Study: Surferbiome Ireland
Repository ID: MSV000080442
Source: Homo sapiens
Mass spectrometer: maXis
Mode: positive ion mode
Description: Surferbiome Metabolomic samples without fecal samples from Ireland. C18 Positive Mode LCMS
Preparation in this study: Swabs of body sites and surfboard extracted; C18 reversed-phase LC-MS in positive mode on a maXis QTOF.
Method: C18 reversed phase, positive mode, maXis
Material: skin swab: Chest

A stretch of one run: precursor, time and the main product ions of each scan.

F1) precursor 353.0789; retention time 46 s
# m/e	Abund
353.0791	100
351.2194	63
230.1393	36
168.0719	30
332.4005	29
280.0115	28
350.8650	25
250.9410	24
182.0534	24
327.1684	24
123.0771	23
311.1585	23
222.8605	21
219.0959	21
270.9160	21
300.8626	20
324.2282	20
333.1729	20
308.8835	20
347.1885	19
195.2328	17
208.9274	17
326.9003	16
259.1053	15
283.9268	13
331.2165	13
302.8692	11

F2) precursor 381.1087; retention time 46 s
# m/e	Abund
183.0982	100
223.0939	100
203.0532	89
236.9495	70
304.0742	66
162.0526	63
179.0272	63
224.1026	63
225.1064	59
237.0352	58
284.0173	57
214.0672	56
281.0036	56
281.9774	55
181.0837	50
237.0658	50
345.1691	50
367.8739	50
306.8432	45
188.0699	44
302.1362	44
197.0730	43
241.1199	42
246.9859	42
333.9680	42
139.0521	41
206.1068	41
227.0793	41

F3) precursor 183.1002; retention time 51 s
# m/e	Abund
183.1010	100
165.0930	22
97.0643	20
137.0996	16
167.0660	15
125.0568	15
95.0479	12
154.0559	11
159.9692	11
88.9662	10
160.9792	10
166.0885	10
124.1203	10
137.0251	9
167.1046	9
113.0594	9
105.0337	8
114.0614	8
130.9669	8
155.0721	8
123.0420	8
138.0625	8
102.0643	8
155.1056	8
160.0297	7
123.0772	7
136.0495	7
90.9458	7

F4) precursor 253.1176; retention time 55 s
# m/e	Abund
253.1190	100
139.0454	16
141.0944	10
225.0681	10
149.0230	10
185.0105	10
189.0173	10
175.0943	9
124.1226	9
179.1060	9
237.0691	9
123.1147	9
85.1035	9
81.0757	9
105.0346	9
135.0428	8
95.0614	8
208.0637	8
173.1009	8
144.0780	8
230.9995	8
235.0565	8
124.0384	8
219.0697	8
219.1374	8
149.1347	7
84.0414	7
104.9522	7

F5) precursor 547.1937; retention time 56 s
# m/e	Abund
337.1042	100
338.1072	31
233.0798	18
205.0959	9
337.1562	9
339.1115	6
114.0614	4
309.0657	4
336.8116	4
188.0686	4
140.0009	4
234.0786	4
259.0417	4
323.1951	3
488.9569	3
433.2198	3
307.8019	3
310.8155	3
355.1043	3
424.0834	3
315.1178	3
206.1014	3
241.0863	3
314.2312	3
351.1821	3
201.0643	3
257.1735	3
285.0639	3

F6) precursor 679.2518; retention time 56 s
# m/e	Abund
365.1367	100
337.1043	58
366.1363	40
338.1056	11
367.1415	10
365.2019	6
261.1069	5
427.1920	5
299.0418	4
191.1028	4
163.0769	4
333.0537	4
208.9564	4
316.1298	4
309.0517	4
334.1974	4
399.1030	4
337.1440	3
629.2094	3
305.0946	3
328.9814	3
366.8381	3
237.0814	3
263.0757	3
335.1356	3
336.9904	3
506.1826	3
273.0176	3

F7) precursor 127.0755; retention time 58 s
# m/e	Abund
127.0773	100
108.0456	67
99.0018	47
121.8453	46
109.0635	38
110.0592	28
99.0780	10

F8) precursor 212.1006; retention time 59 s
# m/e	Abund
149.0596	100
105.0331	40
195.1241	10
150.0611	9
106.0373	9
133.1001	6
151.0397	4
194.1872	4
167.0663	4
99.0444	3
131.9787	3
166.0883	3
172.1032	3
177.0566	3
195.0711	3
195.0996	3
143.0727	3
95.0804	3
119.0832	3
170.1166	3
173.1295	3
194.0985	3
169.1199	3
168.0977	3
124.9232	2
113.0572	2
195.1662	2
185.2267	2

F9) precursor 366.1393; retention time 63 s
# m/e	Abund
366.1363	100
233.0788	72
188.0696	54
185.0849	50
183.0970	49
287.0779	37
182.8216	37
206.0415	35
223.0984	35
161.9973	34
155.0475	32
208.0724	31
267.0629	31
282.0815	30
338.1848	30
350.0060	29
171.9861	28
301.0942	28
167.0713	27
182.0859	27
190.0765	27
118.0876	26
228.0753	26
258.1180	26
349.2998	26
234.0915	26
203.1301	25
272.1480	25

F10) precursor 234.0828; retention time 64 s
# m/e	Abund
234.0822	100
199.0933	96
123.0420	64
195.0693	43
181.0896	42
216.0587	40
177.0172	39
113.0595	39
215.0926	39
103.0730	37
199.1298	37
105.0358	36
173.0857	36
139.0711	35
231.1386	33
207.0357	32
194.9472	31
193.0479	29
217.1118	29
132.9857	28
171.0957	28
179.0011	28
187.0304	28
89.9231	28
97.0780	28
121.0787	26
218.1206	26
179.0621	26

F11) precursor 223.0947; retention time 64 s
# m/e	Abund
223.0923	100
159.9695	48
153.0441	34
163.0159	33
203.0508	27
149.0886	27
204.0689	27
191.0644	27
166.0860	26
131.0739	21
155.9795	21
163.0439	21
113.0595	20
182.9829	19
141.9529	18
186.9787	16
207.1330	16
146.0389	9
94.1065	3

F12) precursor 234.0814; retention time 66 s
# m/e	Abund
199.0932	100
143.1394	49
205.0810	48
141.0991	46
99.0860	46
131.9765	45
109.9237	41
184.0707	40
213.0798	40
113.0954	39
199.0623	38
181.1214	37
101.8736	36
201.0699	35
125.0989	33
192.1291	30
201.1432	30
181.0825	30
216.0907	30
97.0858	29
198.0959	29
162.0680	28
158.0918	27
172.9153	27
209.9575	25
139.0453	18
171.0852	14

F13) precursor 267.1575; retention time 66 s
# m/e	Abund
267.1614	100
86.0984	25
203.1413	24
116.0807	24
249.1462	24
198.9670	23
117.0874	23
141.0566	23
149.0934	22
187.0765	22
245.0002	22
209.1144	21
236.9345	20
132.1022	20
139.1086	19
93.0699	18
189.0364	18
206.0585	18
213.1117	18
229.0308	18
183.0984	18
124.0451	17
208.1411	17
205.0724	17
249.1155	17
173.1480	16
250.1502	15
263.0562	15

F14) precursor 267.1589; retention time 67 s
# m/e	Abund
221.0808	100
249.0924	97
112.0745	90
159.0681	88
98.0932	87
132.1090	84
255.0770	83
212.8361	78
231.1626	78
207.0956	77
227.0017	77
249.1038	75
95.0595	73
207.0556	73
173.1349	71
153.0588	70
209.1223	70
99.0405	66
168.1107	66
213.0798	66
185.1322	65
163.1072	64
208.1296	62
209.1834	61
203.1470	58
221.1695	56
192.1043	55
171.1138	53

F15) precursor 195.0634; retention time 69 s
# m/e	Abund
133.0797	100
179.0835	100
126.0435	97
99.9725	91
159.1033	89
176.0321	88
182.0564	78
95.0983	75
182.1637	72
179.1074	68
177.1071	42
121.1006	32
177.1256	28
187.0576	26

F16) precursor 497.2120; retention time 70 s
# m/e	Abund
337.1067	100
338.1072	29
185.0810	12
186.0813	11
299.1177	9
323.3847	9
347.1397	8
283.0840	8
184.0844	8
274.1423	8
290.0427	8
277.1290	7
333.1119	7
110.0676	7
312.1031	7
317.1239	7
153.0638	7
183.0932	7
271.3354	7
158.9153	7
262.1127	7
209.0744	7
101.0947	7
279.1247	7
311.2539	6
318.1300	6
426.1781	6
235.1146	6

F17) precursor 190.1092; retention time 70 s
# m/e	Abund
139.0641	100
137.0590	97
173.0808	95
152.9851	61
171.0645	61
153.0884	60
109.0647	59
171.0957	57
124.0828	52
143.9994	52
157.0896	49
155.0687	48
76.0565	48
97.1035	48
184.1221	46
127.0717	45
162.0125	45
138.0637	44
184.8403	42
135.0753	41
148.1121	40
121.9640	38
126.0591	38
154.0911	38
144.9551	35
125.0568	33
155.1096	31
173.1167	29

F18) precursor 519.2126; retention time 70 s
# m/e	Abund
205.0987	100
188.0713	59
337.1088	58
365.1307	47
159.0883	41
313.0872	34
243.1208	31
205.0385	30
217.0211	30
235.0914	30
341.1671	30
330.1400	30
165.1344	29
105.0643	27
235.0536	27
299.1383	27
170.0572	26
265.1077	26
272.0661	26
338.1085	26
144.0817	25
231.0540	25
280.2916	25
374.1578	25
118.0769	24
206.0957	24
258.0223	22
283.1542	22

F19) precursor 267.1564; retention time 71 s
# m/e	Abund
267.1577	100
249.1514	41
190.0654	35
214.0180	34
195.0608	31
224.1386	30
206.9984	28
252.1582	27
150.0950	26
136.0621	25
174.0463	25
205.0155	25
149.0909	24
161.1330	24
233.1919	24
208.1181	23
132.1025	23
145.1010	23
230.1934	22
155.0399	22
133.1036	21
139.0476	21
208.9908	21
136.0402	21
198.1211	21
176.1031	20
209.1157	20
220.1213	19

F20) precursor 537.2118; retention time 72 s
# m/e	Abund
337.1041	100
338.1046	41
379.0991	26
220.1980	22
158.1718	22
167.0711	21
216.9740	20
225.1101	20
184.9942	19
423.2485	19
295.0880	19
339.1265	18
253.1124	18
369.1870	18
365.1367	17
383.0182	17
239.0135	17
304.2895	17
295.0095	16
305.1084	16
386.1056	16
294.0577	15
273.0307	14
485.1313	14
322.2379	14
340.2311	14
181.0759	14
149.0594	14

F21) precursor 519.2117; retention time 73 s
# m/e	Abund
337.1055	100
188.0714	96
205.0967	90
170.0571	31
428.0840	30
206.1007	27
223.1547	27
279.1610	27
141.0873	25
282.0880	24
360.1227	24
211.1228	23
146.0653	22
292.1758	22
261.1066	21
267.1603	21
365.1327	21
504.2336	21
163.0723	21
244.9101	21
145.0843	20
339.1175	20
119.8895	20
303.1188	20
274.0039	19
383.0768	19
361.0853	19
127.8284	19

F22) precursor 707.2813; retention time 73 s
# m/e	Abund
365.1380	100
407.1209	37
365.2133	30
163.0743	29
272.9585	29
253.1188	28
389.1741	27
516.9955	26
284.9632	26
378.0241	25
474.1090	25
353.2600	24
367.1390	24
347.0149	23
366.1381	23
540.1509	23
507.0729	22
164.0760	21
191.0149	21
296.0861	21
333.1081	21
583.9559	21
229.1602	20
240.0874	20
366.1988	20
513.0798	19
501.1593	18
649.3174	18

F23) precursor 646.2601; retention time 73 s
# m/e	Abund
149.0595	100
315.1227	76
337.1063	72
332.1478	32
333.1516	26
209.9547	24
235.1479	20
390.1276	20
295.1940	19
363.1089	18
333.2061	17
518.0763	17
158.9277	16
276.1403	16
361.1910	16
598.2076	16
443.0600	15
349.1808	15
403.0721	15
503.1326	15
149.0061	14
339.2859	14
548.2101	14
550.1573	14
107.1261	14
328.1167	14
513.1788	14
316.1214	13

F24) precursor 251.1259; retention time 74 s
# m/e	Abund
251.1273	100
200.0676	65
215.0866	57
100.0838	55
209.0109	51
235.0762	50
206.0842	49
159.0706	48
149.0546	48
197.1192	48
175.1337	44
208.1325	42
95.0866	40
143.1061	40
153.0293	38
119.0876	38
121.0392	38
160.0800	38
197.0733	38
229.2354	34
130.0675	34
224.0255	34
233.1069	34
139.0546	32
147.8460	30
216.0965	27
183.0984	14
153.0514	9

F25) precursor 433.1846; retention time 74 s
# m/e	Abund
233.0791	100
188.0689	62
205.0919	50
118.0861	45
225.1098	42
261.1137	40
273.0898	38
105.0316	34
323.1681	32
159.0906	31
273.1325	30
431.1967	30
191.0643	27
229.1210	26
275.1006	26
86.0929	25
273.0602	25
300.1565	24
212.9811	24
133.0635	22
243.0873	22
132.0976	21
183.0984	21
227.0556	21
247.1268	21
431.1534	20
189.0200	20
371.1681	20

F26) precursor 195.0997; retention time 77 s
# m/e	Abund
155.0696	100
107.0519	91
107.0725	86
135.0474	82
135.1051	77
123.0926	70
123.0772	66
161.1203	64
171.9572	58
113.0953	55
195.0969	53
141.0967	51
170.9759	51
120.0832	22
89.0561	19
164.0173	16

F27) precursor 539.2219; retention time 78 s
# m/e	Abund
337.1032	100
225.1149	35
365.1348	13
338.1029	12
357.0433	10
223.0963	10
340.1247	10
331.9624	10
337.1568	9
149.0748	8
261.1188	8
149.0551	8
467.1099	8
235.1203	8
361.1605	7
381.1569	7
226.1142	7
183.0956	7
197.0118	7
199.0454	7
165.0218	7
339.1319	7
223.0714	7
328.1848	6
506.1822	6
376.0630	6
379.1261	6
181.0464	6

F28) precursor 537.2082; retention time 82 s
# m/e	Abund
337.1067	100
338.1036	36
225.1113	35
188.0701	15
223.0477	15
405.0177	15
213.1058	14
225.1605	14
402.0348	14
247.0455	13
319.9404	13
211.0245	12
189.0719	12
515.0174	12
261.1125	12
422.1573	11
535.1128	11
215.0312	11
206.0956	11
517.1127	11
329.2012	9
340.9978	9
243.1120	9
281.0971	9
359.0745	9
366.1367	9
439.1021	9
365.1367	9

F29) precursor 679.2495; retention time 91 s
# m/e	Abund
365.1358	100
337.1063	53
366.1379	17
338.1083	11
367.1391	7
339.1109	5
275.8722	4
307.9095	3
365.2401	3
579.5535	3
352.9269	3
366.2037	3
229.1177	3
177.1225	3
217.9205	3
304.1365	3
360.7145	3
373.0771	3
336.9934	3
369.1122	3
243.0962	3
405.0251	3
207.0438	3
289.2436	3
360.8353	3
578.1617	3
337.1666	2
475.0218	2

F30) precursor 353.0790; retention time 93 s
# m/e	Abund
195.0671	100
267.0495	98
263.1366	97
335.0442	97
181.0822	94
114.0889	86
183.0956	86
351.2315	82
256.1605	80
157.0910	79
136.0772	73
208.0750	73
251.1237	71
351.1579	70
298.1725	67
183.1924	65
280.1313	65
335.1232	65
337.1469	62
335.2153	61
318.3245	56
328.2423	56
184.1029	55
318.2039	55
333.1077	52
343.2110	52
267.1307	50
126.0522	45

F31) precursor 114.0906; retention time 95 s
# m/e	Abund
114.0913	100
102.0080	14
85.0612	6
79.0957	1

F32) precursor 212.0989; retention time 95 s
# m/e	Abund
149.0596	100
105.0333	67
150.0623	43
195.1024	8
175.0783	7
199.0145	7
193.1318	6
193.0807	6
123.0465	6
137.0226	6
141.9219	6
90.8661	6
106.0365	5
99.0434	5
151.0656	5
154.0612	5
171.1006	5
95.0458	5
192.0711	5
195.1278	5
153.0562	5
123.0948	5
143.9991	5
153.0882	5
163.0385	5
135.1189	5
165.0907	5
177.1147	4

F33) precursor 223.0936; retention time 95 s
# m/e	Abund
223.0940	100
121.0676	36
137.0599	35
162.0982	34
205.1252	34
105.0356	31
150.1047	31
165.0969	31
134.1084	28
142.0948	27
105.0702	25
177.1280	25
163.0403	25
97.0622	24
141.0966	23
177.0936	23
183.0956	22
195.0163	22
189.0226	22
111.0917	19
205.0865	18
215.0515	16
112.9938	10

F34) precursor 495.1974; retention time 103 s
# m/e	Abund
337.1049	100
338.1041	25
185.0805	23
145.0531	11
339.2169	11
233.0778	9
323.1591	9
153.0563	8
186.0880	8
282.1045	8
327.1773	7
170.0544	7
317.1270	7
150.0634	7
197.0828	7
215.9942	7
400.1717	7
223.0950	7
198.0903	6
279.1516	6
296.1316	6
339.0983	6
209.0825	6
227.0908	6
181.0814	6
194.0571	6
203.1044	6
253.1028	6

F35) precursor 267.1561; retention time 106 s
# m/e	Abund
267.1600	100
139.0757	49
97.9691	46
130.1672	45
156.0712	45
239.1539	45
123.0778	44
203.1100	44
194.0903	43
209.1201	42
245.1557	41
250.0747	41
147.8363	41
115.0826	38
182.9907	38
118.0529	38
208.0865	38
139.1577	37
207.0961	37
207.2128	37
248.1299	37
249.0827	36
250.1828	36
251.1931	36
195.0219	36
153.0907	34
239.2040	34
249.1564	34

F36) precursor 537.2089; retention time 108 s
# m/e	Abund
337.1053	100
338.1086	24
365.1364	21
225.1108	21
339.1049	13
366.1416	10
338.1590	8
265.0557	8
340.1138	8
431.1823	8
223.0918	8
225.0263	7
299.1449	7
325.8951	7
327.1594	7
105.0327	7
315.6951	7
221.0631	7
157.1235	7
309.1040	7
241.1449	7
321.1861	7
325.1240	7
186.2074	7
198.0959	6
199.1100	6
223.0596	6
520.1957	6

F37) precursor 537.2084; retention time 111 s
# m/e	Abund
337.1047	100
225.1067	18
338.1058	14
365.1350	10
191.1303	9
223.0934	7
462.1742	7
105.0276	7
299.1430	7
366.1380	6
237.0692	6
440.6867	6
403.1719	6
295.0746	6
167.0815	6
185.0971	6
423.1262	6
337.0416	6
341.2514	6
365.1915	6
208.9679	6
353.1256	6
279.0980	5
317.1344	5
245.1404	5
239.1120	5
270.1350	5
295.1097	5

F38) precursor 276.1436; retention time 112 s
# m/e	Abund
162.0392	100
276.1397	88
116.0348	73
194.1152	51
139.0733	47
105.0330	46
158.0817	46
181.1239	43
109.0630	42
259.0639	42
165.0933	40
197.1206	40
230.1418	40
132.1021	38
151.0756	37
134.0489	35
199.1155	34
258.2527	34
111.0813	34
258.1534	34
215.1156	33
254.9085	33
169.0785	32
118.0810	31
187.0410	31
257.1450	31
140.1118	31
155.0819	31

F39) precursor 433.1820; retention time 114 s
# m/e	Abund
233.0774	100
223.0960	28
234.0800	17
225.1077	17
374.0844	10
244.1422	10
218.1057	10
123.0419	9
275.0874	9
353.1142	9
197.0844	9
416.2519	9
167.0695	8
188.0783	8
315.1690	8
224.0999	8
232.1156	8
334.0156	8
191.9748	8
239.1180	8
261.1119	8
188.1301	7
235.0788	7
283.1004	7
344.1657	7
291.1844	7
319.0664	7
158.9878	7

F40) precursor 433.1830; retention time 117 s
# m/e	Abund
233.0790	100
223.0935	29
163.0778	23
225.1052	13
186.1422	12
319.1515	11
334.0982	11
310.1812	11
261.1170	11
109.0604	10
170.1581	10
414.1252	10
213.0129	10
209.0855	10
381.1180	10
247.0641	10
133.0978	10
229.1209	10
372.1796	10
117.1002	9
137.0599	9
219.1343	9
295.0708	9
181.0481	9
254.1031	9
375.1499	9
415.2569	9
177.0539	9

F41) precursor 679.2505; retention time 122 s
# m/e	Abund
365.1363	100
337.1029	69
366.1387	29
338.1057	16
347.1401	12
344.1882	6
495.1215	6
528.0373	6
372.9016	5
501.1508	5
199.1158	5
374.1501	5
163.0744	5
289.1361	5
227.0919	5
315.1165	5
403.1721	5
517.1026	5
366.1917	5
645.8730	5
339.1580	5
469.1836	5
363.1319	5
318.8289	5
230.1213	4
363.1756	4
140.1069	4
270.9362	4

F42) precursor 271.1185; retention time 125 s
# m/e	Abund
271.1184	100
253.1660	24
149.0603	14
255.1248	12
103.0770	11
153.0491	10
228.1114	10
186.1290	10
238.0743	9
170.1376	9
195.1042	9
262.1642	9
219.0316	9
161.1004	8
183.1013	8
217.0621	8
253.2202	8
147.1002	8
177.1627	8
157.1112	8
89.0619	8
123.0796	8
241.0903	8
256.2659	8
103.0568	8
109.0626	7
141.0520	7
195.0638	7

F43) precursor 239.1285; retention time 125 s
# m/e	Abund
163.0746	100
239.1286	68
105.0346	54
164.0766	42
133.0922	37
202.0634	37
210.0672	35
180.1464	33
86.0948	31
227.0887	31
181.0814	29
90.0703	29
99.0425	29
115.0764	29
118.0963	29
107.0871	28
163.0997	28
200.0903	28
217.0211	28
81.9786	27
153.0564	27
155.1143	27
185.0052	27
95.0517	24
157.0888	24
151.0685	23
192.1017	23
223.1429	23

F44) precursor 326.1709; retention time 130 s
# m/e	Abund
326.1711	100
280.1666	37
253.1609	16
110.0722	11
309.1494	10
139.0522	10
209.1000	9
120.1181	9
224.0493	9
280.2086	9
293.2095	9
108.9152	8
127.0384	8
140.0526	8
155.0671	8
135.0797	8
169.0812	8
247.1424	8
99.0860	8
175.1284	8
131.0874	8
157.0039	8
324.1691	8
93.9907	7
169.0502	7
221.1192	7
281.2005	7
137.0623	7

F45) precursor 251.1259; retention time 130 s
# m/e	Abund
251.1279	100
111.0792	24
103.0749	23
217.1103	21
196.0811	17
216.1169	17
175.0758	16
175.1048	16
215.1595	16
143.0718	15
153.0858	15
235.0708	15
241.1109	15
171.1163	14
141.0967	14
159.0755	14
147.1001	14
176.1057	14
125.0943	13
135.1306	13
155.1068	13
179.0620	13
205.0838	13
115.0742	13
223.0418	12
113.0932	12
205.1192	12
217.9824	12

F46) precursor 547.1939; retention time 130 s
# m/e	Abund
337.1046	100
233.0747	17
338.1088	12
187.0939	10
325.1632	8
270.1413	6
339.1074	6
283.1104	6
204.1209	6
285.1705	6
365.1313	6
312.1028	6
221.0631	6
201.1108	5
276.1302	5
335.1172	5
251.1256	5
185.0780	5
369.1144	4
288.1125	4
300.1668	4
303.1290	4
223.0329	4
308.1611	4
512.2919	4
81.0721	4
235.0978	4
181.0839	4

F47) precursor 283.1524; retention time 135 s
# m/e	Abund
283.1527	100
267.1246	56
209.1126	37
267.1603	32
114.0650	31
207.1370	31
163.0794	30
265.1490	26
187.1037	24
137.0612	23
125.0616	22
177.1573	22
273.1031	22
176.0425	22
205.1225	21
85.0668	21
266.1508	21
218.0618	21
223.1340	20
97.0604	20
159.0807	20
169.9509	20
281.1374	20
191.1058	19
220.0919	19
223.0894	19
229.1151	19
143.0682	19

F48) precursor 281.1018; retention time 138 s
# m/e	Abund
263.0900	100
268.0691	85
185.0798	58
148.0467	52
232.0581	51
142.9992	51
259.0257	51
87.0436	50
221.0810	50
197.0873	48
223.0932	47
112.0851	46
163.0793	46
187.9230	46
202.0887	45
262.1465	45
133.0842	44
178.1004	44
231.0810	44
151.1172	43
187.0738	43
243.1212	43
259.0641	43
236.1382	42
120.0440	42
155.0796	42
265.1011	42
277.0726	42

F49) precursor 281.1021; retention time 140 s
# m/e	Abund
281.1005	100
263.0899	74
127.0392	71
268.0721	63
185.0782	44
137.0950	44
265.1465	39
90.0533	37
177.1600	36
260.0634	36
175.1075	32
223.0479	32
132.1000	32
167.1097	32
205.1181	31
144.0829	30
119.0660	30
166.0809	30
123.0795	29
97.0663	29
120.0811	29
143.0682	29
143.1086	29
177.0542	28
235.1023	28
277.0776	28
136.0751	28
151.1100	28

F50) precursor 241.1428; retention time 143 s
# m/e	Abund
241.1400	100
197.1313	41
207.1004	31
223.1361	31
111.0793	27
164.0795	24
205.1201	23
141.0945	22
207.1367	21
151.0514	20
193.0589	19
143.1039	19
137.1066	16
144.0853	16
95.0499	16
132.1092	16
100.1117	15
165.0976	15
171.1113	15
207.0758	15
123.0795	15
86.8620	14
219.0551	14
85.0284	14
95.0847	13
119.0877	13
228.7513	13
183.1039	13

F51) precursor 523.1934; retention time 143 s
# m/e	Abund
337.1050	100
338.1089	23
281.1510	18
339.1372	10
123.0795	10
262.1674	9
245.1394	9
267.1496	9
283.1512	8
520.2025	8
195.1001	7
487.1550	7
267.1233	7
227.1743	7
265.1005	6
284.2314	6
169.0555	6
202.9885	6
365.1346	6
181.0597	5
283.1193	5
93.0258	5
183.1012	5
123.0465	5
350.1176	5
233.9729	5
507.2253	5
150.0781	5
